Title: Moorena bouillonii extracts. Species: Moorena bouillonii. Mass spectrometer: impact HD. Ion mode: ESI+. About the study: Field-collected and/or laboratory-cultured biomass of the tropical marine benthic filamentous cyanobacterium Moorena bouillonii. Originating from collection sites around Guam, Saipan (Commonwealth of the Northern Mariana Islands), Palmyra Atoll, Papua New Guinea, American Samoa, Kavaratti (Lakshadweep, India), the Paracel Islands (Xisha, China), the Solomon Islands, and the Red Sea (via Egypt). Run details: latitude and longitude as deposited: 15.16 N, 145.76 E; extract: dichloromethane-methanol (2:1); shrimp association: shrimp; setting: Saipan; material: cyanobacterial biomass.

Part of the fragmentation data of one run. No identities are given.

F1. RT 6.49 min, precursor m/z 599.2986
105.0418 7 | 109.0729 6 | 123.0908 6 | 149.1087 7 | 163.0508 9 | 163.0909 12 | 165.1053 9 | 177.0712 6
185.1133 6 | 205.1407 11 | 207.0816 9 | 557.2527 43 | 558.2553 12 | 559.2526 7 | 596.4215 9 | 596.4554 8
597.4148 9 | 599.2986 100

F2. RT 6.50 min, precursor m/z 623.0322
289.9313 5 | 331.9443 10 | 351.9518 8 | 353.9470 4 | 373.9565 4 | 393.9633 19 | 395.9630 4 | 413.9708 13
415.9668 13 | 455.9835 18 | 457.9807 5 | 475.9900 21 | 477.9855 34 | 478.9842 4 | 540.0040 89 | 541.0074 10
558.0150 29 | 623.0317 100

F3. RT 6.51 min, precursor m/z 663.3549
535.2687 31 | 536.2701 12 | 563.7711 8 | 564.2699 6 | 575.3016 13 | 576.3007 6 | 577.3167 71 | 578.3205 27
579.3159 5 | 584.7890 5 | 607.2777 6 | 621.3074 12 | 622.3114 5 | 628.2950 4 | 658.3071 5 | 660.5151 11
661.5062 5 | 663.3558 100

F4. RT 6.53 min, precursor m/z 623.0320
289.9324 5 | 331.9447 9 | 351.9515 7 | 353.9471 4 | 393.9636 17 | 413.9707 11 | 415.9672 12 | 455.9825 16
457.9779 5 | 475.9903 18 | 477.9855 29 | 478.9863 4 | 540.0043 81 | 541.0064 10 | 558.0149 27 | 623.0319 100

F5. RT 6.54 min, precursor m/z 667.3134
557.7664 24 | 563.7656 46 | 564.2686 35 | 584.7914 58 | 585.2900 43 | 607.2716 34 | 615.3035 26 | 628.2966 80
628.7990 90 | 629.3012 23 | 642.2931 33 | 649.3015 26 | 658.3070 96 | 658.8116 100 | 659.3126 36 | 664.3602 48
665.3499 25 | 667.3112 64

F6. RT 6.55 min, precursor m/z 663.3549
308.1625 26 | 408.1877 28 | 527.7581 20 | 535.2643 39 | 563.7670 53 | 564.2714 29 | 575.3031 30 | 577.3159 63
578.3189 21 | 584.7898 35 | 585.2939 29 | 607.2820 23 | 628.2974 37 | 658.3068 20 | 659.4997 20 | 660.5103 94
661.5154 31 | 663.3542 100

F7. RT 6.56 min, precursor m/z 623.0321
269.9239 4 | 287.9359 4 | 289.9315 6 | 331.9440 12 | 351.9513 8 | 353.9479 4 | 393.9638 20 | 395.9603 4
413.9706 12 | 415.9666 11 | 455.9835 17 | 457.9781 5 | 475.9895 18 | 477.9855 32 | 540.0042 91 | 541.0060 10
558.0150 30 | 623.0312 100

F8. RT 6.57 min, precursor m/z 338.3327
81.0378 24 | 83.0534 46 | 93.0395 23 | 97.0337 25 | 97.0713 37 | 100.0464 21 | 107.0580 27 | 109.0748 17
111.0894 20 | 114.0643 22 | 121.0743 35 | 125.0693 18 | 135.0921 49 | 142.0992 18 | 149.1093 21 | 167.9719 100
303.2923 24 | 338.3303 36

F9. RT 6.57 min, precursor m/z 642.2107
223.0474 26 | 225.0269 13 | 237.0638 83 | 238.0648 19 | 266.9866 10 | 281.0385 13 | 284.9980 38 | 285.9982 9
299.0508 47 | 300.0504 15 | 341.0087 8 | 355.0611 100 | 356.0623 36 | 357.0587 22 | 359.0199 22 | 360.0196 9
371.0920 16 | 429.0840 12

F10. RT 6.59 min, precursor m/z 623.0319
289.9320 5 | 331.9439 9 | 351.9518 6 | 353.9484 4 | 393.9642 16 | 413.9704 10 | 415.9668 9 | 455.9826 14
457.9788 4 | 475.9892 16 | 477.9856 28 | 540.0042 81 | 541.0063 9 | 558.0151 23 | 623.0316 100

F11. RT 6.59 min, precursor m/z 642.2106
223.0471 20 | 225.0269 13 | 237.0639 75 | 238.0653 17 | 239.0659 7 | 266.9858 9 | 281.0395 13 | 284.9976 31
285.9993 9 | 299.0501 45 | 300.0505 12 | 355.0612 100 | 356.0629 33 | 357.0597 19 | 359.0201 26 | 360.0217 7
371.0934 17 | 429.0829 9

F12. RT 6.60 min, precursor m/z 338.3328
81.0385 10 | 83.0537 17 | 85.0709 8 | 97.0351 9 | 97.0718 16 | 100.0471 10 | 107.0571 11 | 109.0745 17
114.0642 9 | 123.0905 8 | 125.0701 9 | 135.0918 20 | 149.1086 11 | 167.9728 100 | 168.9757 13 | 169.9685 9
303.2919 11 | 338.3324 12
